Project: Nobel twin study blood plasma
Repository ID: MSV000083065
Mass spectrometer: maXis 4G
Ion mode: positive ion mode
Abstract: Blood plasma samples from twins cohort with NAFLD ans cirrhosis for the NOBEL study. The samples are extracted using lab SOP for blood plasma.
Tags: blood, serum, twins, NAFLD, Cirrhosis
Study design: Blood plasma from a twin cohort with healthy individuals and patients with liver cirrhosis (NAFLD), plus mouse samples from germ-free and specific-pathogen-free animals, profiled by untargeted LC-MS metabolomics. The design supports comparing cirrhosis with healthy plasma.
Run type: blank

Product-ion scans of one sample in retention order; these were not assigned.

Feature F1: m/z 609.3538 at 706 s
80.0210(6)|95.0383(8)|124.9988(5)|181.0825(8)|193.9164(6)|199.0998(5)|203.1768(6)|213.0424(6)|216.9021(5)|223.0976(8)|241.1699(5)|245.8844(5)|268.0083(8)|285.0115(11)|355.0706(17)|359.0217(8)|365.1743(6)|371.1060(6)|391.2008(6)|401.1340(6)|444.1894(9)|484.0392(5)|506.6989(9)|532.6413(5)|545.6230(8)|553.6664(6)|607.3149(12)|609.3557(100)

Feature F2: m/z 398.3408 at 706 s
96.0901(10)|115.9633(48)|156.8914(10)|182.9695(11)|184.0737(100)|185.0859(11)|192.0160(14)|195.0970(11)|197.1296(14)|198.1264(10)|209.0826(11)|229.1541(12)|249.1517(9)|250.9938(11)|255.1430(14)|264.2696(23)|274.7905(11)|285.9583(16)|333.8280(11)|351.8433(11)|352.1929(11)|354.3654(12)|355.8154(14)|364.1409(10)|376.8515(13)|377.9913(16)|387.0047(15)|398.3409(12)

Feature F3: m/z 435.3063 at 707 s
86.0919(7)|99.0807(7)|124.9972(6)|131.0041(7)|143.9818(10)|156.9577(7)|178.9967(7)|184.0750(100)|189.0058(10)|194.9928(7)|214.9849(11)|226.0543(10)|260.0664(7)|262.0725(6)|264.2641(11)|265.2673(8)|280.1431(9)|330.1611(8)|337.1634(10)|342.2080(7)|396.7655(7)|404.2733(6)|426.3037(21)|426.8048(12)|427.7962(15)|433.2537(35)|433.3031(7)|435.3042(39)

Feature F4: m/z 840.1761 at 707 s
124.9980(18)|181.0884(12)|184.0753(100)|207.0363(15)|226.0419(17)|270.9678(10)|273.9974(11)|282.0492(10)|285.0555(10)|297.0877(13)|299.0464(10)|299.0647(14)|300.0661(16)|304.0559(10)|341.0199(15)|344.8702(10)|355.0719(10)|372.1043(29)|374.0910(17)|450.2915(9)|564.2723(10)|577.5226(9)|653.6144(12)|836.6105(13)|836.6638(30)|837.5812(12)|838.5536(11)|840.1715(62)

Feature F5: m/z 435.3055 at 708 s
86.0978(15)|135.1155(7)|140.9017(8)|158.0100(7)|165.9850(7)|171.0092(8)|174.0354(8)|178.9977(9)|184.0732(100)|185.0765(18)|186.0742(13)|194.9940(27)|197.9768(9)|240.0655(7)|255.9906(7)|263.1053(7)|264.2691(23)|267.0595(7)|273.9696(10)|299.0614(7)|320.0161(9)|322.1490(9)|426.2991(19)|432.2471(9)|433.2010(12)|433.2603(28)|433.3018(33)|435.3043(35)

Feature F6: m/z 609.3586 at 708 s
99.0449(5)|122.0371(6)|189.1250(5)|191.0281(5)|195.0317(5)|195.1464(5)|206.9716(5)|210.1083(5)|223.0680(5)|225.0455(6)|227.0345(5)|241.0197(5)|267.1664(5)|271.1109(5)|286.0084(11)|300.0616(9)|304.0202(6)|309.1263(5)|322.2326(5)|323.2746(10)|365.1901(5)|371.0960(6)|373.0799(6)|417.2029(5)|591.0318(5)|606.5665(7)|607.3468(5)|609.3586(100)

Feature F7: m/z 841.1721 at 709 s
125.0006(8)|167.0742(6)|184.0746(73)|185.0725(9)|194.0068(5)|266.9680(6)|299.0642(6)|301.0628(7)|305.9761(7)|356.0633(5)|360.0726(6)|361.0219(6)|373.1021(16)|431.2607(5)|489.3559(8)|503.2537(6)|517.3492(6)|519.3681(7)|551.1348(8)|553.8257(6)|580.5316(5)|750.4530(7)|838.1873(6)|838.6389(9)|839.1056(9)|839.1713(100)|839.3467(6)|841.1734(60)

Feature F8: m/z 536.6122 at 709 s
114.0930(6)|130.0994(5)|155.0146(5)|162.9080(5)|211.1510(7)|213.0765(5)|237.1555(5)|240.8766(5)|249.0816(5)|249.1050(6)|264.2772(7)|282.2743(22)|284.3270(10)|285.0208(5)|295.1531(5)|299.3098(5)|355.0691(5)|357.8744(4)|370.1984(6)|397.1704(6)|424.2337(5)|435.8112(6)|501.3710(5)|515.4758(5)|533.4258(5)|534.1623(5)|534.4352(5)|536.6113(100)

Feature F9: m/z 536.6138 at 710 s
93.0697(6)|125.0173(5)|195.9843(6)|196.1042(5)|235.1698(10)|242.0994(7)|243.0242(6)|246.9978(6)|255.1159(5)|281.3124(5)|282.2805(30)|283.0326(10)|283.2863(11)|284.3322(12)|285.2510(7)|364.1694(6)|365.1770(6)|376.7361(6)|399.2376(7)|403.2323(5)|437.0912(7)|469.6533(7)|477.1904(5)|494.7265(9)|508.2473(5)|509.5949(6)|534.6008(10)|536.6125(100)

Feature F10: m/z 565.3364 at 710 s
99.0792(4)|114.0568(4)|131.0672(6)|139.0368(5)|153.0537(5)|158.9950(5)|184.0785(7)|195.9981(5)|216.0602(5)|225.0779(8)|249.0855(7)|255.0093(5)|284.8122(6)|286.8137(5)|287.0797(4)|298.3603(5)|303.0355(5)|325.3372(7)|349.1693(5)|363.1387(5)|377.2623(6)|424.2264(5)|427.9138(4)|469.9256(5)|504.7061(5)|538.7193(4)|551.5672(5)|565.3388(100)

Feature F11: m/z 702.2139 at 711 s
167.0522(21)|184.0808(20)|195.0306(14)|197.1153(15)|214.9610(14)|223.0595(20)|224.0637(28)|225.0425(37)|227.0264(15)|233.1809(14)|248.9889(16)|281.0516(25)|282.0464(19)|284.0281(14)|299.0611(72)|300.0582(30)|355.0717(33)|357.0667(29)|359.0311(29)|371.1045(100)|372.0862(21)|430.0955(20)|445.1169(42)|506.4719(16)|510.4496(19)|635.7904(16)|698.4216(36)|699.3961(20)

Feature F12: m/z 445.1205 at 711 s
79.0142(10)|91.0568(14)|116.0709(10)|125.0557(10)|147.0671(14)|149.0549(12)|167.0561(25)|168.0558(15)|173.0243(12)|184.0752(33)|190.9949(10)|223.0628(56)|224.0731(17)|225.0446(94)|341.0243(25)|359.0284(100)|360.0232(21)|361.0243(17)|389.2917(10)|402.7162(17)|407.2899(12)|424.3009(10)|429.0912(100)|430.1015(26)|431.0828(19)|431.3123(37)|432.3067(15)|443.3146(23)

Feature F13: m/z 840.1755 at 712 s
125.0007(10)|146.9842(9)|184.0725(100)|187.0009(7)|207.0323(10)|223.0642(9)|256.1086(7)|267.0130(10)|269.0025(8)|281.0541(10)|286.0140(9)|287.0110(8)|299.0618(8)|300.0622(9)|301.0538(9)|342.0153(7)|356.0690(13)|358.0809(7)|359.0294(11)|371.1071(19)|372.1078(8)|444.8752(8)|445.1242(11)|653.6166(9)|777.5969(7)|836.6583(25)|837.6620(10)|840.1793(83)

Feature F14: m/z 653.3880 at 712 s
143.0088(6)|184.0774(6)|197.0833(7)|207.1157(7)|231.0489(8)|235.1365(6)|264.2608(9)|277.1404(6)|282.2754(10)|296.1593(6)|311.0193(6)|341.1538(6)|364.2540(6)|461.3519(8)|461.4116(8)|530.8674(6)|571.4847(7)|581.2908(9)|595.8607(6)|604.6786(5)|605.3661(5)|608.1788(10)|608.2435(6)|615.2913(5)|618.7384(5)|643.4005(6)|651.4383(5)|653.3857(100)

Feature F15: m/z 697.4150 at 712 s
97.0671(8)|119.0888(6)|121.1030(9)|162.9137(7)|201.0759(9)|209.0590(6)|223.0581(16)|225.0418(11)|232.1085(7)|248.9853(6)|250.1785(7)|250.9678(7)|267.0093(7)|299.0664(13)|338.1989(6)|356.0724(6)|359.0312(15)|359.1715(12)|359.2103(8)|376.7080(6)|409.1198(6)|445.1216(13)|461.2511(7)|467.3897(6)|603.8669(6)|614.5875(6)|694.3394(8)|697.4195(100)

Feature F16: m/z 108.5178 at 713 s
75.9447(32)|79.0008(31)|93.0007(37)|96.0120(26)|97.0093(100)|98.0136(27)|106.0168(49)

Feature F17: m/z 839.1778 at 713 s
146.9805(14)|184.0447(13)|184.0744(88)|185.0804(17)|223.0621(28)|224.0646(11)|225.0392(14)|274.0027(11)|285.0107(31)|297.0822(11)|299.0650(23)|300.0622(17)|301.0594(13)|355.0748(14)|356.0739(25)|357.0649(18)|371.1150(16)|372.1001(19)|374.0976(14)|429.0869(17)|430.0985(26)|445.1195(12)|447.1224(18)|448.1175(11)|652.5919(14)|835.6672(32)|836.6538(21)|839.1757(100)

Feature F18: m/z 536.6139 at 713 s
83.0850(3)|87.0800(3)|102.0937(5)|126.0616(3)|139.0027(4)|163.1167(3)|217.8605(3)|223.0647(5)|251.0574(3)|260.0504(3)|264.2647(4)|269.0105(3)|273.1508(3)|274.8561(4)|277.1656(5)|281.2893(5)|282.2755(15)|283.2777(6)|299.3076(4)|300.2399(3)|366.6915(3)|367.0287(4)|374.1191(4)|402.8658(3)|472.7102(3)|497.2770(3)|534.6039(6)|536.6121(100)

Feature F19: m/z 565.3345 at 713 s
83.0859(7)|95.0167(6)|123.0412(5)|173.0855(7)|179.1066(6)|204.9921(6)|217.9706(7)|265.1454(10)|292.1696(6)|303.0287(7)|310.3129(12)|311.2920(6)|328.3411(7)|365.0782(5)|373.7599(6)|385.2850(4)|406.0586(5)|426.7241(4)|433.3208(6)|436.8075(7)|477.0015(5)|496.3777(8)|504.1030(4)|511.7746(7)|513.6526(4)|542.6045(7)|562.1182(5)|565.3397(100)

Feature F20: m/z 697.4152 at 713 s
91.0540(8)|137.1343(11)|158.9588(7)|197.0807(9)|205.0117(8)|218.0116(10)|253.1089(8)|255.1208(8)|261.1761(10)|281.0575(13)|292.8801(8)|297.0820(16)|299.0655(10)|302.7993(8)|403.8596(10)|436.8165(10)|445.0833(9)|454.7646(9)|491.4533(8)|494.2286(8)|500.1864(8)|519.1525(10)|579.5651(8)|604.5321(10)|633.6104(8)|653.5967(9)|685.3397(11)|697.4161(100)

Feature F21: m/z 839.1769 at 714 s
133.0849(10)|184.0744(100)|207.0370(7)|223.0634(10)|225.0455(10)|281.0482(8)|285.0112(8)|299.0544(8)|299.0831(10)|324.9855(7)|355.0734(9)|356.0754(10)|371.0988(20)|372.0974(20)|373.1092(9)|375.0851(7)|429.0952(10)|445.1107(9)|446.1250(9)|447.1172(11)|612.6208(7)|652.5980(36)|653.6107(10)|835.6730(26)|836.2324(16)|836.6075(13)|836.6746(30)|839.1866(94)

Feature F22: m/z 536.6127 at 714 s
115.0775(4)|126.9836(4)|171.0145(5)|177.1086(4)|181.0814(4)|216.9695(4)|238.9860(4)|258.0112(4)|281.3052(4)|282.2831(11)|284.3294(4)|285.3231(4)|298.9953(5)|299.0386(4)|299.0658(9)|308.8832(4)|311.1736(4)|329.0878(4)|344.7785(4)|365.0121(5)|381.6984(4)|436.3105(5)|443.7301(4)|483.2845(4)|497.3713(5)|498.9591(4)|534.6174(9)|536.6141(100)

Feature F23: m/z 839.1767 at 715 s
146.9816(17)|149.0456(12)|184.0733(51)|185.0766(7)|223.0627(14)|226.0392(8)|252.9679(8)|266.9960(7)|281.0544(9)|286.0136(11)|299.0671(11)|301.0593(8)|355.0738(10)|356.0726(13)|360.0285(12)|371.1032(19)|372.1020(16)|373.1064(12)|431.0877(12)|445.1286(9)|577.5110(7)|652.5963(15)|653.5944(17)|776.5946(10)|835.6630(31)|836.6649(20)|837.6210(10)|839.1815(100)

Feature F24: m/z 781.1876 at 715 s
86.0962(4)|125.0009(15)|125.0958(3)|157.0885(4)|169.1032(3)|184.0742(100)|199.0655(3)|226.0495(5)|248.9948(3)|256.1279(4)|264.2688(3)|265.2516(5)|281.0513(3)|285.0082(5)|299.0665(5)|337.0725(3)|344.0468(3)|355.0699(6)|467.8110(5)|579.3104(4)|693.9774(10)|694.9891(4)|779.5233(4)|781.1945(26)

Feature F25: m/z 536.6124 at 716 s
121.0263(3)|179.0752(5)|181.0886(5)|191.1050(3)|251.0063(4)|256.0315(3)|257.3066(4)|267.9969(4)|269.2798(4)|282.2766(13)|282.3246(4)|283.0272(4)|284.0390(4)|284.3329(8)|285.0467(4)|297.0769(3)|322.2417(3)|371.0984(11)|386.9349(5)|399.1530(4)|407.3159(4)|452.7434(4)|459.0833(4)|488.7262(5)|495.3037(3)|524.7018(5)|534.5951(9)|536.6153(100)

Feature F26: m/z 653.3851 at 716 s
84.0437(6)|137.1388(9)|152.0327(6)|155.1069(6)|167.1420(6)|172.0356(7)|183.1027(10)|192.1263(6)|197.0750(5)|215.0102(6)|238.9722(7)|243.0837(7)|253.8957(6)|324.7886(6)|325.0573(7)|329.7107(6)|348.2847(6)|393.3326(6)|401.9989(7)|430.0867(7)|437.2092(6)|569.1143(7)|589.5371(10)|593.9863(7)|607.5352(6)|637.5466(6)|650.4102(8)|653.3856(100)

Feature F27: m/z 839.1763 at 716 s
147.0643(9)|184.0751(100)|225.0448(11)|227.0392(16)|235.1436(8)|268.9767(7)|281.0501(14)|285.0077(11)|299.0656(24)|300.0713(12)|301.0558(12)|355.0705(31)|357.0739(10)|358.0625(10)|371.1002(22)|372.1066(18)|373.0934(14)|446.1161(8)|447.1145(14)|504.1156(8)|652.6039(14)|653.5912(7)|718.9788(7)|776.5955(10)|835.6761(34)|836.6691(21)|837.6572(7)|839.1729(93)

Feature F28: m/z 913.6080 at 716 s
135.1212(23)|166.1270(17)|166.9951(16)|184.0741(41)|185.0773(14)|198.9326(14)|261.1419(15)|265.9889(25)|266.9961(34)|270.0088(15)|283.9998(100)|305.9823(40)|320.9219(25)|393.3917(15)|428.7283(16)|450.8595(15)|463.3107(16)|507.9500(26)|550.6247(15)|612.6004(31)|630.6036(21)|878.6064(20)|895.5784(24)|896.5757(20)|909.5955(15)|910.5381(28)|911.5394(24)|911.5831(18)

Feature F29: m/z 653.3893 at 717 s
107.0845(4)|161.1332(5)|168.1073(5)|219.9749(4)|222.1455(4)|224.0382(5)|226.0370(5)|237.1076(4)|241.9106(7)|249.0945(4)|264.2705(4)|267.2619(5)|273.1352(4)|282.1319(5)|311.2006(8)|335.1467(5)|344.8870(4)|365.0824(6)|375.0830(6)|420.9907(4)|443.2152(5)|498.3487(7)|569.5873(5)|588.4739(5)|607.2231(6)|627.1805(4)|651.1667(8)|653.3876(100)

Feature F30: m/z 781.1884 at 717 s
125.0008(10)|137.0970(3)|184.0730(100)|185.0736(6)|297.9363(5)|299.0634(4)|303.0650(3)|356.0728(6)|358.0657(5)|373.0851(3)|431.0872(4)|446.1069(3)|624.3199(4)|625.3109(4)|640.3171(4)|693.9194(3)|693.9982(20)|694.9958(8)|736.0538(8)|781.1826(44)

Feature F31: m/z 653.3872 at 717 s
125.0181(7)|135.0858(7)|139.0813(6)|140.0417(6)|143.0115(6)|151.1467(6)|167.0948(7)|184.0711(12)|184.1081(7)|227.0403(6)|264.8256(7)|271.1548(12)|292.9576(7)|295.0968(6)|297.1304(7)|316.1916(6)|318.7715(6)|355.0727(6)|418.2767(6)|442.4898(8)|511.3895(7)|514.3762(6)|539.4290(6)|592.5247(7)|604.5952(7)|626.5760(6)|650.4293(6)|653.3895(100)

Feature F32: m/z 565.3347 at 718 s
79.0346(7)|99.0620(6)|113.0592(7)|153.0510(8)|155.0315(7)|169.0395(7)|180.9151(7)|184.0741(6)|235.1355(7)|279.0857(7)|282.2448(6)|310.3104(8)|319.2644(7)|323.1981(11)|327.0321(6)|327.3436(8)|328.9740(6)|358.1708(6)|384.0341(8)|402.7744(8)|408.3137(10)|414.3349(8)|424.7707(6)|479.0189(6)|521.2933(7)|563.4590(7)|563.5355(8)|565.3319(100)

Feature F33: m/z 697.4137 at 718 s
117.0837(7)|139.0370(5)|159.0441(5)|177.1267(4)|184.0410(5)|191.0025(8)|205.1944(5)|209.0141(5)|216.0403(11)|223.0704(4)|240.9537(5)|259.1045(5)|260.9371(5)|267.7723(5)|271.1521(6)|306.8482(5)|307.8339(7)|359.0302(6)|403.7329(6)|431.3617(7)|445.1048(8)|465.2215(5)|557.9153(5)|562.7429(4)|636.9501(6)|693.4286(5)|694.4963(4)|697.4136(100)

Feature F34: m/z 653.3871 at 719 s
99.0803(6)|112.1230(5)|135.0404(5)|147.0660(6)|162.9080(7)|179.1080(7)|184.0738(7)|190.8997(5)|200.0641(5)|239.0969(5)|287.1095(5)|294.0222(5)|315.1750(6)|325.9806(5)|334.9724(5)|360.0148(5)|367.8928(5)|388.6778(5)|412.2528(5)|422.9821(7)|429.0923(5)|465.1898(6)|484.7852(8)|587.5474(5)|606.7384(5)|627.1572(8)|649.4453(5)|653.3878(100)

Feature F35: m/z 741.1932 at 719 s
147.0657(25)|148.0659(19)|150.0540(26)|167.0647(21)|184.0769(75)|225.0427(34)|239.0923(24)|281.0449(20)|283.0221(23)|285.0070(23)|299.0616(100)|300.0583(39)|301.0596(29)|320.8342(18)|333.7545(19)|355.0829(19)|359.0287(23)|415.0373(28)|416.0203(19)|416.0451(20)|429.0917(49)|430.0945(25)|431.0798(23)|441.2343(26)|503.1152(40)|504.1190(19)|581.9227(18)|634.6121(20)

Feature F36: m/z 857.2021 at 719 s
105.1112(13)|107.0864(16)|121.1028(15)|132.0783(15)|135.1149(18)|140.0702(11)|149.0487(16)|155.1065(11)|184.0719(51)|194.1188(12)|210.0880(13)|217.8890(14)|300.0795(13)|311.1100(12)|311.1478(12)|371.1469(14)|371.7187(11)|497.3848(16)|509.4025(13)|662.1467(13)|693.5180(12)|697.4247(15)|747.8533(13)|773.7551(14)|853.7108(14)|854.6553(13)|855.1994(100)|857.2043(100)

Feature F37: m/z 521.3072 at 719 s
75.9827(9)|79.0556(8)|85.0660(9)|113.0607(9)|184.0756(14)|190.9067(12)|207.0173(10)|209.1250(10)|221.1444(12)|224.0688(9)|225.0411(11)|226.0511(13)|239.1187(8)|281.0486(12)|284.1352(9)|299.0601(29)|300.0927(9)|305.2784(8)|359.0273(23)|394.3028(10)|403.8918(9)|414.6981(12)|435.7430(8)|449.2232(10)|461.4427(18)|476.4189(10)|503.1114(8)|521.3080(100)

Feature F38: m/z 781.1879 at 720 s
124.9991(14)|125.1335(3)|154.9986(4)|166.0229(3)|166.0619(6)|184.0739(100)|185.0773(4)|223.0644(3)|226.0446(4)|245.9336(3)|266.1498(3)|287.0121(3)|315.9412(4)|321.1746(3)|426.2702(3)|429.8241(3)|449.9594(5)|475.3107(3)|693.9239(5)|693.9957(25)|694.9848(5)|736.0515(4)|781.1863(34)

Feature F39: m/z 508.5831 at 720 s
81.0722(3)|93.0690(3)|96.0878(4)|115.9635(4)|125.9951(3)|141.0183(4)|185.0661(3)|185.1532(3)|189.0504(3)|214.9932(3)|226.0388(3)|251.8167(3)|257.3127(4)|268.9957(3)|280.0408(4)|280.8603(3)|284.3292(4)|285.3286(3)|403.3290(5)|417.2097(3)|435.0522(4)|460.8635(3)|462.1536(5)|478.2621(4)|480.3209(4)|480.7440(4)|503.3334(3)|508.5860(100)

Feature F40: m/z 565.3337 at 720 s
111.0409(10)|123.0388(9)|137.0560(10)|139.0787(8)|184.0722(10)|194.9601(7)|195.0293(8)|202.0303(9)|212.2372(8)|233.0282(7)|251.0987(15)|264.2689(10)|271.0903(7)|282.2742(7)|293.9950(7)|310.3203(8)|311.3401(7)|312.3217(8)|331.1348(8)|333.8517(9)|353.3181(8)|363.7361(7)|400.7265(8)|418.2006(8)|553.0048(9)|558.4697(10)|563.3237(7)|565.3349(100)

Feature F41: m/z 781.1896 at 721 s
77.0379(3)|121.0999(3)|125.0013(11)|175.9891(3)|184.0005(3)|184.0735(100)|185.0831(4)|209.0787(3)|225.0441(4)|299.0637(8)|320.9430(4)|359.0343(3)|372.0939(5)|541.9543(3)|693.9892(27)|694.9929(5)|736.0397(7)|781.1812(29)

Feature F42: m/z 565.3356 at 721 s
80.9483(6)|102.0704(5)|123.0395(5)|154.9611(6)|171.0263(6)|209.0331(6)|221.1094(6)|227.9834(5)|233.0774(4)|265.2700(6)|271.1612(5)|272.0674(7)|282.2860(9)|303.3110(5)|311.3044(5)|321.2816(6)|322.9821(4)|332.7171(7)|353.1662(5)|384.9082(7)|388.7372(5)|434.9491(5)|464.2970(7)|464.4586(5)|477.7533(6)|487.7243(5)|508.0020(5)|565.3353(100)

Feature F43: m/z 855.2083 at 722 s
149.0575(13)|161.0609(12)|184.0750(100)|209.0112(23)|225.0483(15)|233.0361(12)|255.0875(11)|265.0206(21)|266.9947(15)|283.0218(15)|286.8098(11)|355.0704(19)|356.0654(14)|357.0600(15)|361.0441(17)|435.3045(12)|493.6555(13)|516.1337(19)|528.6908(11)|532.0639(11)|591.5621(11)|653.1830(11)|689.4464(11)|778.0367(12)|816.2160(12)|851.6260(12)|853.6931(13)|855.2055(46)

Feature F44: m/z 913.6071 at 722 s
123.0429(16)|182.0479(14)|184.0727(26)|245.8925(14)|246.9033(13)|265.0005(13)|265.9848(26)|267.0027(15)|283.0270(17)|283.9991(100)|285.0049(39)|305.9826(67)|306.9836(16)|310.0146(14)|373.7459(13)|545.9524(13)|612.6049(15)|621.5337(14)|630.6211(17)|639.3640(20)|657.3817(18)|658.3717(27)|778.6328(15)|878.6102(14)|910.5851(20)|911.4131(16)|911.5278(13)|911.5851(19)

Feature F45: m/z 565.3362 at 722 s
113.0594(5)|123.0762(5)|137.1298(4)|184.0662(5)|213.0712(6)|216.0616(6)|221.1225(5)|225.0648(5)|226.0412(8)|237.1086(6)|264.2639(5)|265.0917(6)|267.0288(5)|277.1932(5)|282.2765(5)|398.1033(6)|422.3085(5)|431.4381(4)|436.3031(5)|482.7505(5)|485.1096(7)|504.3777(5)|532.2402(5)|555.0049(6)|559.6780(5)|563.1439(6)|563.3505(5)|565.3385(100)

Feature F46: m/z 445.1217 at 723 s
107.0898(10)|137.0603(12)|171.0302(14)|184.0734(15)|195.0641(12)|207.0312(20)|223.0644(92)|224.0609(15)|225.0429(39)|227.0429(10)|296.9350(11)|324.9977(15)|337.2774(10)|339.1635(12)|341.0208(27)|342.0183(20)|359.0320(83)|360.0320(51)|361.0262(34)|413.2822(10)|429.0891(100)|430.0916(32)|431.0901(22)|431.3057(43)|431.7984(12)|432.3113(19)|443.2372(13)|445.1161(12)

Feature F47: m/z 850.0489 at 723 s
123.0720(6)|124.9983(7)|150.9798(6)|184.0724(58)|206.8978(7)|223.0685(10)|228.9090(7)|281.0482(7)|285.0029(12)|299.0571(12)|299.3043(6)|356.0638(10)|371.1016(14)|372.1000(9)|397.1874(6)|431.9479(6)|446.1235(7)|506.0747(6)|563.9671(9)|615.3243(6)|655.9688(7)|675.9659(17)|785.0646(6)|807.8956(6)|808.0009(100)|809.0015(25)|809.9862(6)|850.0393(39)

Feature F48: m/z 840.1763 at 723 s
137.1306(6)|184.0723(100)|223.0636(14)|225.0424(18)|239.0979(6)|264.2740(7)|267.0024(8)|268.9807(7)|282.0496(8)|283.0494(9)|285.0255(8)|286.0085(8)|299.0658(7)|300.0616(12)|301.0699(9)|342.9883(7)|356.0617(8)|357.0682(11)|361.0200(7)|371.0959(22)|372.1076(13)|448.1094(7)|654.6133(10)|736.6437(17)|836.6722(18)|837.6859(15)|838.6427(7)|840.1786(70)

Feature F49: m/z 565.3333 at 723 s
97.0658(8)|144.0920(7)|159.1174(9)|160.0053(7)|163.0835(13)|165.0915(7)|191.8998(6)|192.9789(6)|209.0123(7)|234.9003(8)|246.0776(8)|258.2843(7)|284.0328(9)|287.1127(6)|294.1848(6)|301.6797(15)|303.0381(6)|310.3184(8)|311.3186(7)|331.1303(7)|381.9176(8)|426.3148(7)|442.1931(8)|458.1757(8)|464.2453(7)|486.8222(8)|528.4471(8)|565.3390(100)

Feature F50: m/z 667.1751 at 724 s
109.1037(18)|123.0813(20)|147.0701(23)|149.0454(22)|153.0059(19)|168.0591(29)|184.0738(29)|221.0874(41)|225.0469(41)|239.0980(62)|248.9894(19)|264.1677(17)|277.9963(20)|281.0517(27)|295.0990(18)|299.0609(54)|341.0258(27)|342.9951(19)|355.0716(81)|359.0282(100)|360.0228(29)|361.0227(18)|373.0915(24)|386.2102(18)|427.0800(19)|429.0903(88)|430.0845(64)|450.1087(17)

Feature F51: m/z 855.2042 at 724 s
97.0929(6)|162.9065(7)|184.0742(100)|209.0119(7)|225.0504(7)|226.0420(12)|239.0931(6)|266.9912(7)|299.9253(6)|313.9493(6)|333.7857(7)|356.0749(6)|357.0668(11)|358.0752(7)|359.0210(7)|417.0280(7)|523.2593(8)|578.1003(6)|591.5481(8)|686.0070(8)|703.0962(8)|761.3892(6)|766.3414(7)|782.5212(7)|808.9379(11)|809.0205(31)|810.0008(9)|855.2041(54)
